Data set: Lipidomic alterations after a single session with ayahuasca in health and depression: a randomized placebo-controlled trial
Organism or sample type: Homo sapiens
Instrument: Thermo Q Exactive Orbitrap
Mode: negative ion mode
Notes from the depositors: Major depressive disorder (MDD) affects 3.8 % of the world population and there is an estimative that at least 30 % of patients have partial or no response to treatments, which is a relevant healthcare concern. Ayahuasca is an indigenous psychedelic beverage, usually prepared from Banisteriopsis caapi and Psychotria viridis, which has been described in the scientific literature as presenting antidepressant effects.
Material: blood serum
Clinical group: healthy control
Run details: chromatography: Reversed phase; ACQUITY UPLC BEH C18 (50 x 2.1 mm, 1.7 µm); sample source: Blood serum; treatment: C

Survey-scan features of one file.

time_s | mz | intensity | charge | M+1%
86 | 142.975 | 1.2e5 | - | -
86 | 230.028 | 1.2e5 | - | -
87 | 533.276 | 4.2e5 | 1 | 30
87 | 330.902 | 2.0e5 | - | -
87 | 689.176 | 1.1e5 | - | -
87 | 122.025 | 7.2e4 | - | -
88 | 216.919 | 7.7e4 | - | -
89 | 144.028 | 1.6e5 | - | -
89 | 753.189 | 1.0e5 | - | -
90 | 217.039 | 8.6e4 | - | -
92 | 141.011 | 3.3e5 | - | -
93 | 469.140 | 3.0e5 | 1 | 34
93 | 499.172 | 1.1e5 | - | -
93 | 376.891 | 1.0e5 | - | -
93 | 300.912 | 8.1e4 | - | -
93 | 467.286 | 7.6e4 | - | -
94 | 431.184 | 1.1e5 | - | -
94 | 235.100 | 7.1e4 | - | -
94 | 293.125 | 4.0e5 | - | -
95 | 225.186 | 3.3e5 | - | -
95 | 140.972 | 1.7e5 | - | -
95 | 234.102 | 9.5e4 | - | -
96 | 294.888 | 1.7e5 | - | -
97 | 442.265 | 7.6e4 | - | -
97 | 467.374 | 7.6e4 | - | -
97 | 537.416 | 9.0e4 | - | -
98 | 575.286 | 1.2e5 | - | -
98 | 175.098 | 9.1e4 | - | -
99 | 188.897 | 1.4e5 | - | -
99 | 190.895 | 1.1e5 | - | -
100 | 146.960 | 1.2e5 | - | -
100 | 467.313 | 1.2e5 | - | -
100 | 270.899 | 8.2e4 | - | -
100 | 435.861 | 1.1e5 | - | -
100 | 172.950 | 8.6e4 | - | -
101 | 457.236 | 2.9e5 | 1 | 18
101 | 220.119 | 7.6e4 | - | -
102 | 236.953 | 8.0e4 | - | -
103 | 293.891 | 2.9e5 | - | -
103 | 346.879 | 2.2e5 | - | -
103 | 372.865 | 1.0e5 | - | -
104 | 469.284 | 2.6e5 | - | -
105 | 364.889 | 3.2e5 | 1 | 24
105 | 334.897 | 1.6e5 | - | -
105 | 130.992 | 1.2e5 | - | -
105 | 129.019 | 8.4e4 | - | -
105 | 448.846 | 7.7e4 | - | -
106 | 156.951 | 8.7e4 | - | -
106 | 209.969 | 3.8e5 | - | -
106 | 392.906 | 3.1e5 | - | -
106 | 172.966 | 8.3e4 | - | -
106 | 142.910 | 8.1e4 | - | -
106 | 290.884 | 7.8e4 | - | -
106 | 172.951 | 7.1e4 | - | -
107 | 311.902 | 3.1e5 | - | -
107 | 469.885 | 1.4e5 | - | -
107 | 385.970 | 1.1e5 | - | -
107 | 572.805 | 1.0e5 | - | -
107 | 336.894 | 7.6e4 | - | -
108 | 355.978 | 4.5e5 | - | -
108 | 433.235 | 2.2e5 | 1 | 33
108 | 561.307 | 1.5e5 | 1 | 37
108 | 546.259 | 1.3e5 | - | -
109 | 441.263 | 2.2e5 | - | -
109 | 256.920 | 1.1e5 | - | -
109 | 512.838 | 1.0e5 | - | -
109 | 442.866 | 7.2e4 | - | -
109 | 434.861 | 3.9e5 | - | -
109 | 373.898 | 1.3e5 | - | -
109 | 364.928 | 8.7e4 | - | -
109 | 334.993 | 8.7e4 | - | -
109 | 203.023 | 7.8e4 | - | -
110 | 295.920 | 1.3e5 | - | -
110 | 654.808 | 1.1e5 | - | -
110 | 289.909 | 9.2e4 | - | -
110 | 412.874 | 9.0e4 | - | -
110 | 494.828 | 7.6e4 | - | -
111 | 147.963 | 1.4e5 | - | -
112 | 197.963 | 1.8e5 | - | -
112 | 144.028 | 1.6e5 | - | -
112 | 125.900 | 9.9e4 | - | -
114 | 397.931 | 1.7e5 | - | -
114 | 660.896 | 1.5e5 | - | -
114 | 522.897 | 1.2e5 | - | -
114 | 176.929 | 1.0e5 | - | -
114 | 398.927 | 9.4e4 | - | -
114 | 582.919 | 4.1e5 | - | -
114 | 582.973 | 3.5e5 | - | -
114 | 181.009 | 3.3e5 | - | -
114 | 129.976 | 2.3e5 | - | -
114 | 560.937 | 1.9e5 | - | -
114 | 238.994 | 1.7e5 | - | -
114 | 297.008 | 1.6e5 | - | -
114 | 283.029 | 1.3e5 | - | -
114 | 431.229 | 1.2e5 | - | -
114 | 591.024 | 1.2e5 | - | -
114 | 176.984 | 1.1e5 | - | -
114 | 164.957 | 9.6e4 | - | -
114 | 600.875 | 9.3e4 | - | -
114 | 289.129 | 8.7e4 | - | -
